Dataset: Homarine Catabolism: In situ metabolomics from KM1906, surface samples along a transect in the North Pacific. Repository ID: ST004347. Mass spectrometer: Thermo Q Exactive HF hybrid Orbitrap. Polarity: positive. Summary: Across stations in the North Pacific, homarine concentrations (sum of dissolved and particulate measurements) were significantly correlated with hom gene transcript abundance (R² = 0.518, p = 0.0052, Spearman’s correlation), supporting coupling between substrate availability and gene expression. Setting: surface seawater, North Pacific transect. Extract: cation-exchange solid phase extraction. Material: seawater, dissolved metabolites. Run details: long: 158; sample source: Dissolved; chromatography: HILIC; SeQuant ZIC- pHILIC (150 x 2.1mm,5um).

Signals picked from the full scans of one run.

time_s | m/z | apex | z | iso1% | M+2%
1079 | 111.117 | 1.7e4 | - | - | -
1079 | 416.374 | 1.5e4 | - | - | -
1079 | 447.826 | 1.5e4 | - | - | -
1080 | 116.107 | 7.5e4 | - | - | -
1080 | 172.116 | 1.8e4 | - | - | -
1081 | 562.810 | 2.0e4 | - | - | -
1082 | 124.097 | 1.5e4 | - | - | -
1084 | 502.801 | 1.5e4 | - | - | -
1085 | 462.147 | 1.7e4 | - | - | -
1085 | 171.960 | 1.7e4 | - | - | -
1085 | 438.843 | 1.6e4 | - | - | -
1086 | 294.973 | 1.9e4 | - | - | -
1086 | 60.058 | 1.7e4 | - | - | -
1088 | 265.177 | 1.8e4 | - | - | -
1088 | 322.868 | 1.5e4 | - | - | -
1089 | 334.090 | 1.8e4 | - | - | -
1089 | 440.907 | 1.7e4 | - | - | -
1089 | 227.271 | 1.5e4 | - | - | -
1089 | 229.199 | 1.5e4 | - | - | -
1090 | 136.950 | 5.1e4 | - | - | -
1090 | 77.039 | 3.6e4 | - | - | -
1090 | 304.900 | 2.9e4 | - | - | -
1090 | 101.035 | 1.7e4 | - | - | -
1092 | 391.961 | 6.4e4 | - | - | -
1092 | 170.118 | 1.5e4 | - | - | -
1093 | 195.122 | 1.5e4 | - | - | -
1094 | 142.939 | 3.3e4 | - | - | -
1094 | 456.883 | 2.0e4 | - | - | -
1094 | 480.860 | 1.9e4 | - | - | -
1094 | 274.937 | 1.6e4 | - | - | -
1094 | 552.872 | 1.6e4 | - | - | -
1095 | 188.128 | 1.9e4 | - | - | -
1095 | 210.930 | 1.5e4 | - | - | -
1097 | 109.076 | 1.7e4 | - | - | -
1098 | 473.898 | 1.6e4 | - | - | -
1099 | 462.855 | 1.9e4 | - | - | -
1099 | 197.154 | 1.6e4 | - | - | -
1100 | 386.819 | 8.1e4 | - | - | -
1100 | 442.814 | 2.2e4 | - | - | -
1100 | 139.076 | 1.5e4 | - | - | -
1101 | 397.916 | 3.1e4 | - | - | -
1101 | 420.832 | 1.9e4 | - | - | -
1102 | 359.882 | 7.6e4 | - | - | -
1102 | 210.197 | 2.2e4 | - | - | -
1102 | 484.837 | 1.8e4 | - | - | -
1102 | 430.783 | 1.8e4 | - | - | -
1103 | 77.039 | 4.4e4 | - | - | -
1103 | 408.801 | 3.5e4 | - | - | -
1103 | 107.061 | 2.4e4 | - | - | -
1103 | 464.797 | 1.9e4 | - | - | -
1103 | 216.160 | 1.8e4 | - | - | -
1103 | 136.076 | 1.6e4 | - | - | -
1104 | 97.040 | 7.5e4 | - | - | -
1104 | 96.056 | 5.3e4 | - | - | -
1104 | 85.052 | 5.2e4 | - | - | -
1104 | 120.056 | 5.0e4 | - | - | -
1104 | 159.022 | 4.6e4 | - | - | -
1104 | 127.073 | 4.4e4 | - | - | -
1104 | 137.057 | 4.1e4 | - | - | -
1104 | 123.056 | 3.2e4 | - | - | -
1104 | 113.046 | 2.3e4 | - | - | -
1104 | 121.051 | 2.1e4 | - | - | -
1104 | 144.081 | 2.1e4 | - | - | -
1104 | 136.062 | 2.1e4 | - | - | -
1104 | 86.097 | 2.0e4 | - | - | -
1104 | 387.913 | 1.8e4 | - | - | -
1104 | 93.045 | 1.6e4 | - | - | -
1104 | 113.083 | 1.4e4 | - | - | -
1105 | 96.958 | 7.9e4 | - | - | -
1105 | 482.837 | 2.4e4 | - | - | -
1105 | 183.102 | 1.8e4 | - | - | -
1105 | 108.045 | 1.5e4 | - | - | -
1106 | 77.039 | 4.4e4 | - | - | -
1106 | 127.087 | 2.1e4 | - | - | -
1108 | 69.045 | 3.5e4 | - | - | -
1108 | 390.965 | 2.0e4 | - | - | -
1108 | 322.868 | 1.5e4 | - | - | -
1108 | 141.051 | 5.5e4 | - | - | -
1108 | 91.051 | 2.7e4 | - | - | -
1108 | 106.066 | 1.7e4 | - | - | -
1109 | 213.078 | 2.0e4 | - | - | -
1110 | 479.863 | 2.0e4 | - | - | -
1110 | 111.117 | 1.9e4 | - | - | -
1110 | 230.175 | 1.8e4 | - | - | -
1111 | 135.067 | 2.1e4 | - | - | -
1111 | 143.011 | 1.8e4 | - | - | -
1111 | 195.088 | 1.6e4 | - | - | -
1112 | 77.039 | 4.7e4 | - | - | -
1112 | 185.117 | 1.7e4 | - | - | -
1112 | 362.929 | 1.7e4 | - | - | -
1112 | 211.062 | 1.5e4 | - | - | -
1113 | 384.403 | 2.0e4 | - | - | -
1113 | 170.154 | 1.8e4 | - | - | -
1113 | 100.040 | 1.6e4 | - | - | -
1114 | 97.051 | 2.1e4 | - | - | -
1114 | 70.041 | 1.8e4 | - | - | -
1114 | 227.271 | 1.7e4 | - | - | -
1114 | 104.107 | 1.5e4 | - | - | -
1115 | 124.041 | 2.6e4 | - | - | -
1115 | 129.066 | 1.5e4 | - | - | -
